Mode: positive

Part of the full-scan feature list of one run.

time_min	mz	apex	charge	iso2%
5.02	257.979	4.4e3	-	-
5.02	158.961	7.1e3	-	-
5.02	169.046	4.5e3	-	-
5.02	167.548	2.7e3	-	-
5.03	112.978	1.2e4	-	-
5.03	260.238	2.7e3	-	-
5.05	255.945	1.6e4	-	-
5.05	128.019	1.4e4	-	-
5.05	260.925	2.6e3	-	-
5.06	344.874	4.0e3	-	-
5.08	257.979	4.6e3	-	-
5.08	256.954	3.6e3	-	-
5.09	443.234	6.1e3	1	-
5.09	176.971	2.7e3	-	-
5.09	786.601	2.6e3	-	-
5.10	232.927	8.8e3	-	-
5.10	208.943	4.0e3	-	-
5.10	82.014	3.9e3	-	-
5.11	537.204	1.7e4	1	9
5.11	535.205	1.4e4	1	-
5.11	318.106	8.9e3	1	51
5.11	244.261	3.0e3	-	-
5.11	231.907	7.4e3	-	-
5.13	282.903	4.2e3	-	-
5.13	90.506	4.3e3	-	-
5.14	154.004	2.8e3	-	-
5.16	214.252	1.3e4	1	-
5.16	126.989	4.3e3	-	-
5.16	348.211	3.9e3	-	-
5.16	350.986	3.5e3	-	-
5.16	816.274	3.1e3	3	-
5.16	329.003	2.6e3	-	-
5.17	255.942	1.5e4	-	-
5.17	158.961	7.1e3	-	-
5.17	816.439	4.1e3	3	-
5.17	348.989	3.9e3	-	-
5.17	979.929	2.5e3	-	-
5.17	225.911	2.5e3	-	-
5.17	169.976	2.5e3	-	-
5.17	979.727	3.2e3	-	-
